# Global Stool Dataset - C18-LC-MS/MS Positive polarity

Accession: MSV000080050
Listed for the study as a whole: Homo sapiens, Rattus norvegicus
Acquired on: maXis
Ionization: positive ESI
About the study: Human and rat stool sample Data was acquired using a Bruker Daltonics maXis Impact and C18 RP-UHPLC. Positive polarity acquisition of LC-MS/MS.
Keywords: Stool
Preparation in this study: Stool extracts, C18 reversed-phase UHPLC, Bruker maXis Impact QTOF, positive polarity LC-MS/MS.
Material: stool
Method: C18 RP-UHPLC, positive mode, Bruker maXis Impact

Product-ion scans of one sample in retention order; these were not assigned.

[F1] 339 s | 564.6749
above 30% of base peak: 102.0670,124.0804,133.0854,177.1114 | 10-30%: 146.0920,155.0990 | below 10%: 111.0725,113.0579,117.0890,131.0687,134.0879,142.0922,144.0754,166.0876,168.1039,175.0932,178.1136,221.1378

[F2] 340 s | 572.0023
above 30% of base peak: 133.0854,177.1112 | 10-30%: 102.0665,124.0794,144.0759,146.0927,155.0986,166.0885,221.1380 | below 10%: 131.0676,134.0876,168.1068,178.1158,188.1008,393.2051,437.2366,569.9805,570.3113

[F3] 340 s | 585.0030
above 30% of base peak: 133.0853,144.0760,166.0889,177.1107,221.1374 | 10-30%: 102.0673,124.0810,134.0895,146.0939,155.0988,178.1172,188.1028,210.1149,393.2119,437.2347,525.2903,569.3163 | below 10%: 174.0711

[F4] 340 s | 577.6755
above 30% of base peak: 102.0673,124.0801,133.0851,177.1113 | 10-30%: 144.0756,146.0919,155.0991,166.0902,221.1384 | below 10%: 111.0707,131.0664,134.0885,137.0623,174.0699,178.1143,188.1005,199.0944,265.1607

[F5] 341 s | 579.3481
above 30% of base peak: 102.0669,124.0798,133.0852,177.1103 | 10-30%: 146.0928,155.0976,221.1379 | below 10%: 89.0583,111.0719,117.0902,131.0688,134.0875,144.0746,166.0883,168.1066,175.0940,178.1153,188.1023

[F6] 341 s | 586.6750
above 30% of base peak: 102.0677,124.0799,133.0851,144.0753,177.1115 | 10-30%: 146.0926,155.0977,166.0878,221.1380,437.2332,584.6519 | below 10%: 131.0682,168.1059,188.1020,393.2099,481.2615,569.3173,584.9877

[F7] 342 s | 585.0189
above 30% of base peak: 102.0665,133.0852,144.0761,177.1111 | 10-30%: 124.0793,146.0933,155.0974,166.0881,188.1001,221.1373 | below 10%: 117.0893,131.0693,134.0886,168.1055,178.1137,210.1180,437.2366,569.3141

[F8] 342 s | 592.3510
above 30% of base peak: 133.0851,144.0757,166.0880,177.1109 | 10-30%: 102.0678,124.0801,131.0632,146.0946,155.0990,174.0710,188.1013,210.1146,221.1365 | below 10%: 134.0902,137.0623,178.1124,196.0838,232.1266

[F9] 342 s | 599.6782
above 30% of base peak: 133.0850,144.0758,166.0889,177.1107 | 10-30%: 102.0666,124.0790,134.0885,138.0306,146.0934,188.1021,210.1139,221.1357,232.1264 | below 10%: 131.0639,137.0607,155.0990,175.0923,233.0699

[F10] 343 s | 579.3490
above 30% of base peak: 102.0671,124.0799,133.0850,177.1108 | 10-30%: 111.0719,144.0766,146.0928,155.0968,166.0866 | below 10%: 113.0583,117.0911,131.0672,134.0892,168.1020,175.0960,178.1150,188.1069,221.1383

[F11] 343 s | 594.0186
above 30% of base peak: 102.0667,124.0794,133.0848,177.1109 | 10-30%: 144.0754,146.0927,155.0980,221.1388 | below 10%: 111.0737,113.0593,131.0677,134.0901,152.0564,166.0887,175.0940,178.1158,188.1002,265.1616

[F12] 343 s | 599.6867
above 30% of base peak: 102.0672,133.0852,177.1110 | 10-30%: 124.0795,144.0768,146.0927,155.0978,166.0881,188.0997,221.1368,437.2313 | below 10%: 117.0910,134.0888,168.1062,175.0949,199.1233,210.1127,393.2080

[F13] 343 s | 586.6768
above 30% of base peak: 102.0668,133.0853,144.0751,177.1112 | 10-30%: 124.0805,131.0702,146.0919,155.0970,166.0889,175.0930,190.1171,210.1167,221.1353,481.2583,584.9775 | below 10%: 122.0606,375.1904,393.2072

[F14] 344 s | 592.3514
above 30% of base peak: 102.0669,124.0799,133.0850,177.1102 | 10-30%: 144.0756,146.0926,155.0974,221.1367 | below 10%: 111.0721,117.0885,131.0670,134.0878,159.0995,166.0892,168.1033,175.0946,178.1128,188.1022

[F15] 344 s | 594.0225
above 30% of base peak: 102.0666,124.0795,133.0846,177.1107 | 10-30%: 144.0762,146.0918,155.0964 | below 10%: 111.0715,113.0583,117.0878,131.0696,134.0869,159.0983,166.0886,168.1039,175.0926,188.0997,221.1354

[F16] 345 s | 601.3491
above 30% of base peak: 133.0838,144.0751,177.1104 | 10-30%: 102.0670,124.0788,146.0928,155.0965,166.0864,221.1357,393.2071,481.2553 | below 10%: 134.0889,175.0943,178.1144,188.1002,437.2333,599.3306,599.6602

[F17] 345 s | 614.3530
above 30% of base peak: 133.0845,144.0751,177.1095 | 10-30%: 102.0669,124.0797,146.0912,155.0966,166.0878,168.1039,188.1015,221.1366 | below 10%: 134.0883,175.0900,199.1187,210.1110,232.1297,349.1762,481.2627

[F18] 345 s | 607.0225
above 30% of base peak: 102.0663,133.0842,177.1102 | 10-30%: 124.0802,144.0747,146.0924,155.0970,221.1349 | below 10%: 117.0897,131.0679,134.0889,159.1002,166.0892,168.1043,175.0950,178.1123,188.1024,199.1244

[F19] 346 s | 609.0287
above 30% of base peak: 102.0652,133.0842,177.1094 | 10-30%: 113.0581,124.0786,131.0683,146.0912,155.0962,166.0868 | below 10%: 111.0712,117.0902,134.0881,135.0938,144.0733,159.0963,168.1028,188.0980,221.1345

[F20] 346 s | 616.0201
above 30% of base peak: 102.0660,133.0840,144.0747,177.1085 | 10-30%: 124.0780,146.0922,166.0867,168.1040,188.0999,221.1347 | below 10%: 155.0960,175.0915,199.1207,393.2043,437.2304,481.2551,613.3455,614.3315

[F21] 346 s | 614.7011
above 30% of base peak: 133.0839,177.1092 | 10-30%: 102.0662,124.0791,144.0742,146.0901,155.0973,166.0866,178.1141,221.1313 | below 10%: 134.0845,168.1054,175.0948,188.1001,222.1391,232.1250,265.1602,437.2273

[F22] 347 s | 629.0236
above 30% of base peak: 133.0838,144.0745,177.1093 | 10-30%: 102.0663,124.0793,146.0920,155.0971,166.0863,175.0919,210.1127,221.1351 | below 10%: 131.0693,134.0862,159.0992,178.1103,188.1001,190.1154,569.3053

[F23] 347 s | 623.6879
above 30% of base peak: 133.0833,622.0221 | 10-30%: 102.0661,124.0795,177.1093,539.9999 | below 10%: 144.0757,146.0916,155.0974,166.0862,168.1019,175.0917,221.1347,393.9655,455.9806,475.9875,477.9851,558.0092

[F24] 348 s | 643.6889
above 30% of base peak: 133.0816,144.0724,166.0856,177.1062 | 10-30%: 102.0634,124.0758,146.0904,155.0932,188.0962,210.1093,221.1311,437.2244 | below 10%: 134.0833,168.1004,179.0997,232.1243,254.1368,265.1553

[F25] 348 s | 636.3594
above 30% of base peak: 102.0634,133.0816,177.1065 | 10-30%: 124.0778,144.0729,146.0889,155.0938,166.0838,221.1316 | below 10%: 111.0697,115.0683,159.0918,168.1021,175.0887,188.0983,190.1127,199.1155,210.1093

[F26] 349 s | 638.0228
above 30% of base peak: 102.0626,133.0792,177.1031 | 10-30%: 124.0744,144.0690,146.0845,155.0907 | below 10%: 113.0530,117.0830,131.0611,134.0850,166.0802,168.0993,174.0671,175.0872,188.0933,210.1060,221.1269

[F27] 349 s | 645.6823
above 30% of base peak: 102.0629,124.0741,133.0793,144.0690,177.1025 | 10-30%: 117.0858,131.0628,146.0864,155.0914,166.0817,178.1059,221.1249,481.2400 | below 10%: 122.0534,199.0872,210.1023,437.2083,464.2160

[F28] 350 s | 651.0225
above 30% of base peak: 102.0618,133.0795,177.1038 | 10-30%: 124.0742,144.0695,146.0859,155.0907,166.0800,221.1267 | below 10%: 159.0958,188.0942,190.1108,199.1147,210.1058,233.0611,265.1478,283.1579,371.2070

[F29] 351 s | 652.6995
above 30% of base peak: 102.0620,133.0795,177.1030 | 10-30%: 124.0755,134.0822,144.0691,146.0852,155.0897,166.0824,188.0959 | below 10%: 115.0687,168.0997,174.0633,175.0856,178.1091,190.1068,219.1108,221.1278

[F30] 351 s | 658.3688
above 30% of base peak: 102.0620,124.0732,133.0797,144.0699,146.0860,166.0812,177.1029 | 10-30%: 155.0882,168.0941,178.1067,188.0955,199.1172,221.1236,243.1150,287.1363,349.1742,437.2208,613.3101

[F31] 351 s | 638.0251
above 30% of base peak: 124.0742,133.0795,177.1055 | 10-30%: 102.0628,113.0633,134.0846,144.0659,146.0843,155.0913,159.0916,166.0816,175.0927,204.0744,221.1295,304.1698,327.1877,331.1583,408.1291

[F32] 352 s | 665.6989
above 30% of base peak: 133.0800,177.1040 | 10-30%: 102.0624,124.0752,144.0712,146.0861,155.0930,166.0822,221.1266 | below 10%: 117.0853,168.1012,174.0627,186.0789,188.0966,196.0788,254.1285,265.1586,506.2578

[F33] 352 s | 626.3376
above 30% of base peak: 339.2580,414.2887,415.2924 | 10-30%: 158.0758,161.1260,175.1419,201.1571,321.2484,340.2600,623.0185 | below 10%: 135.1115,149.1275,189.1570,215.1725,229.1505,238.1386,252.1520,266.1647

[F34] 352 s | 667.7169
above 30% of base peak: 133.0817,177.1067 | 10-30%: 102.0636,124.0766,144.0705,146.0883,155.0951,166.0828,168.1014,175.0928,221.1316 | below 10%: 117.0862,131.0645,164.0981,188.0992,199.1196,348.1689,488.2493

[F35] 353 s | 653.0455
above 30% of base peak: 102.0641,133.0817,177.1073 | 10-30%: 144.0738,146.0862,155.0965,203.1756,221.1413,229.1408,244.1005,258.1159,262.1297,274.0802,283.1811,300.1459,376.1985,633.3962,651.3849

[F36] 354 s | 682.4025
above 30% of base peak: 102.0654,133.0837,155.0984,177.1089 | 10-30%: 124.0788,125.0844,134.0903,137.0638,144.0751,146.0943,166.0861,188.0986,199.1209,221.1344 | below 10%: 117.0899,131.0690,254.1427,301.1302

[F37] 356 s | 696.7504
above 30% of base peak: 102.0687,124.0795,133.0862,144.0759,155.0962,177.1082,199.1270,246.1112 | 10-30%: 117.0929,131.0694,134.0906,146.0928,175.0975,178.1136,219.1194,221.1382,229.1555,243.1175

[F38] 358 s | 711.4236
above 30% of base peak: 124.0811,133.0847,221.1419 | 10-30%: 120.0788,131.0703,137.0584,144.0750,146.0923,155.0992,161.0912,177.1103,184.0755,188.1004,209.1013,219.1562,263.1513,355.2687,471.9865

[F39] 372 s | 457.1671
above 30% of base peak: 211.1109,238.1221,268.1322 | 10-30%: 167.0849,181.1001,182.0974,210.0910,220.1095,239.1239 | below 10%: 103.0533,117.0680,133.0975,193.1003,208.1114,212.1141,222.1055,250.1233,269.1351

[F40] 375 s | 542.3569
above 30% of base peak: 102.0681,145.0982,170.0949,173.1379,253.1962,277.2187,281.2299,337.2520,349.2965,367.3011,470.3237,488.3206,490.3313,506.3301,508.3495,524.3499,526.3681,542.3595

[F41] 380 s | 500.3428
above 30% of base peak: 500.3400 | 10-30%: 250.1837 | below 10%: 119.0891,134.0964,142.9478,184.1420,227.0847,231.0591,233.1584,271.2220,296.2582,311.2008,356.1313,357.2914,358.1523,454.3109,481.2485,482.3267

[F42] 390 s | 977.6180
above 30% of base peak: 355.2601,357.2752,373.2689 | 10-30%: 247.1656,356.2611,358.2812,374.2725,568.3214,570.3427 | below 10%: 120.0774,195.1316,319.2746,359.2925,391.2821,408.2961,550.3320,569.3372,571.3422

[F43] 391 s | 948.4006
above 30% of base peak: 116.0692,229.1560,237.1196 | 10-30%: 113.0674,130.0796,136.0755,143.1167,147.1148,173.1274,187.1434,192.0970,223.1099,238.1211,260.1985,265.1160,373.2866,516.3145,522.1796

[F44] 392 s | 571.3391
above 30% of base peak: 115.0734,355.2587,356.2621 | 10-30%: 202.1061,245.1549,319.2409,373.2697,444.2726,516.3046,534.3121 | below 10%: 116.0750,153.0838,175.1468,187.1434,213.1626,337.2544,357.2731,517.3033

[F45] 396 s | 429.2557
above 30% of base peak: 429.2534 | below 10%: 119.0823,133.1007,145.1001,173.1305,193.1225,213.1592,239.7941,299.1282,305.8491,335.2318,347.1290,353.2419,354.2448,356.2631,371.2505,389.2639,413.3020

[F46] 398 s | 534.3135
above 30% of base peak: 145.1306,337.2489,481.3752,482.3744,534.3121 | 10-30%: 128.1023,173.1257,227.1729,319.2332,338.2497,357.2735,445.2299,499.3867,500.3864,516.3026 | below 10%: 172.1130,210.1354,439.3634

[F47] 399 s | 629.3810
above 30% of base peak: 307.2379,325.2487,343.2600,381.3077,399.3190,400.3201 | 10-30%: 199.1444,215.1781,253.1909,281.2217,326.2515,344.2647,363.2997,364.3036,382.3167,417.3325,557.3391,558.3419

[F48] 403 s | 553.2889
above 30% of base peak: 146.0910,331.1839,553.2913 | 10-30%: 102.0660,124.0795,130.0856,131.0856,133.0839,144.1001,145.1017,177.1129,183.0663,187.1449,209.1317,274.1093,337.2463,498.3487,551.2911

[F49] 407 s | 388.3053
above 30% of base peak: 388.3026 | 10-30%: 121.1010,133.1005,135.1210,137.0591,144.1028,145.0995,146.1030,149.1358,157.1005,188.1022,191.1809,209.1887,210.1976,227.1349,311.2131,312.2163,353.2439

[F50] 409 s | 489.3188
above 30% of base peak: 489.3156 | 10-30%: 121.1049,166.0820,169.1014,310.2172,331.2120,357.2825,455.2020,486.3249,487.3021 | below 10%: 133.0953,181.1302,200.1664,204.0718,232.1484,320.1971,353.1289,364.2719

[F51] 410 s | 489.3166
above 30% of base peak: 489.3188 | 10-30%: 156.0776,171.1173,321.2122 | below 10%: 123.0684,149.1289,228.9159,239.2032,241.0761,262.0528,296.1553,299.1905,315.0919,319.2536,333.1879,351.1853,365.2932,438.2874

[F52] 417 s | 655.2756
above 30% of base peak: 655.2776 | 10-30%: 116.0787,596.2938 | below 10%: 131.0744,141.0204,144.1440,166.0869,179.1398,189.1030,201.0220,252.0243,253.1173,281.2350,360.2727,445.1765,504.3174,533.6940,597.2874

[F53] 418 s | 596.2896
above 30% of base peak: 596.2913 | 10-30%: 124.0803,156.0899,168.0679,171.1536,244.9648,299.1365,299.1625,475.1530,545.2944,578.2808 | below 10%: 138.0922,163.0042,163.0434,212.1144,234.1483,413.2096,529.2153

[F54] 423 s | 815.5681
above 30% of base peak: 355.2625,371.2574,373.2731 | 10-30%: 353.2461,356.2665,372.2604,374.2749 | below 10%: 245.1518,247.1665,259.1674,261.1843,319.2394,335.2349,337.2517,354.2492,357.2687,375.2779,389.2695

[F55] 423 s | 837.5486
above 30% of base peak: 355.2630,373.2722,429.2615,431.2763 | 10-30%: 374.2763,430.2647,432.2788 | below 10%: 356.2655,372.2601,375.2805,391.2827,426.3214,427.3223,433.2821,445.2251,449.2860

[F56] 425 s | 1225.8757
above 30% of base peak: 355.2661,373.2777,374.2785,817.5885 | 10-30%: 356.2677,391.2850,799.5737,818.5899 | below 10%: 337.2528,357.2697,375.2804,392.2874,781.5628,800.5776,819.5905

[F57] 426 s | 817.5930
above 30% of base peak: 355.2690,356.2685,373.2773,374.2782 | 10-30%: 337.2525,357.2696 | below 10%: 159.1160,213.1631,241.1941,245.1532,247.1682,259.1677,261.1833,319.2417,338.2557,355.8859,375.2800,391.2846

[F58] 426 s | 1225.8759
above 30% of base peak: 355.2658,373.2775,374.2784,817.5880 | 10-30%: 356.2674,391.2844,799.5725,818.5893 | below 10%: 337.2524,357.2694,375.2797,392.2874,781.5624,782.5674,800.5770,819.5903

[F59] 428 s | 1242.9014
above 30% of base peak: 355.2631,373.2736,426.3214,817.5845 | 10-30%: 356.2652,374.2776,391.2837,427.3235,431.2743,818.5862,855.5320 | below 10%: 420.2784,632.4128,799.5726,819.5867,834.6099,839.5652,856.5353

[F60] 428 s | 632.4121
above 30% of base peak: 355.2632,356.2681,465.2519 | 10-30%: 373.2706,447.2422,448.2425,466.2546 | below 10%: 159.1152,227.1442,241.1945,245.1553,273.1863,337.2525,357.2690,374.2789,429.2305,430.2297,483.2660

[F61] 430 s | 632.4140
above 30% of base peak: 355.2628,447.2413,465.2532 | 10-30%: 356.2664,373.2707,448.2453,466.2573 | below 10%: 213.1615,245.1524,254.2022,319.2441,337.2536,374.2775,429.2328,431.2787,467.2568,483.2692,484.2632

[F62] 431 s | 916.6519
above 30% of base peak: 454.3309,455.3339,472.3421,490.3533,508.3634 | 10-30%: 337.2523,473.3449,491.3572,509.3658 | below 10%: 118.0849,319.2408,338.2541,355.2622,373.2739,456.3375,474.3456,492.3522,510.3656

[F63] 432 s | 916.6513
above 30% of base peak: 454.3313,455.3327,472.3424,490.3506,508.3623 | 10-30%: 118.0853,337.2502,473.3450,491.3553,509.3666 | below 10%: 319.2385,338.2532,355.2617,356.2643,373.2746,456.3365,474.3486,510.3703

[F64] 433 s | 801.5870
above 30% of base peak: 355.2628,356.2659,373.2739 | 10-30%: 374.2751 | below 10%: 245.1525,247.1680,259.1685,319.2386,337.2510,338.2558,357.2689

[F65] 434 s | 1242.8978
above 30% of base peak: 355.2625,373.2730,374.2763,426.3209,427.3217,431.2762,817.5809 | 10-30%: 356.2661,391.2832,818.5876,839.5629 | below 10%: 375.2749,392.2859,799.5706,800.5714,819.5833,834.6171,855.5281

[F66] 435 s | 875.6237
above 30% of base peak: 355.2625,413.3036,431.3148 | 10-30%: 356.2665,373.2729,414.3073,432.3174 | below 10%: 157.0863,213.1646,253.1899,319.2272,337.2435,357.2674,374.2748,395.2911,415.3073,417.3333,433.3216

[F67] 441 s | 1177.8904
above 30% of base peak: 357.2812,358.2821 | 10-30%: 375.2888 | below 10%: 339.2679,359.2846,376.2925

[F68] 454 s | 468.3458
above 30% of base peak: 211.1475,246.1462,319.2375,337.2509,338.2553,413.3026,414.3003 | 10-30%: 95.0816,109.1003,121.1001,175.1430,184.0719,199.1480,213.1625,227.1742,247.1511,415.3066,431.3063

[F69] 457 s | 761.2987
above 30% of base peak: 299.1378,475.1693 | 10-30%: 300.1404,476.1732 | below 10%: 120.0784,124.0782,241.1327,301.1476,313.1577,477.1808

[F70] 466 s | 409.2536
above 30% of base peak: 409.2527 | 10-30%: 107.0833,135.1147,159.1122,261.1833,275.1948,335.2266,355.2600,358.2686,373.2642 | below 10%: 207.1384,211.1492,227.1862,229.1582,232.1798,241.1594,337.2468,357.2652

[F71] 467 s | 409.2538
above 30% of base peak: 409.2548 | 10-30%: 93.0898,107.0881,135.1136,147.1183,159.1199,161.1296,191.1359,193.1155,214.1630,215.1765,225.1001,233.1587,247.1641,313.2278,319.2330,337.2504,355.2666

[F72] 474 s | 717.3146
above 30% of base peak: 299.1368,300.1402 | 10-30%: 431.1820 | below 10%: 95.0814,124.0769,159.1191,184.0728,201.1570,235.1618,237.1443,284.0986,337.2498,345.1574,415.7706,432.1762,456.8222,512.2006,563.1548

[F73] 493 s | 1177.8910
above 30% of base peak: 357.2839,358.2840 | 10-30%: 375.2907 | below 10%: 339.2688,340.2716,357.9004,359.2861,376.2936,393.3002,785.5932

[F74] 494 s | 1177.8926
above 30% of base peak: 357.2832,358.2840 | 10-30%: 375.2903 | below 10%: 339.2689,357.9000,359.2852,376.2939,393.3005,785.5966
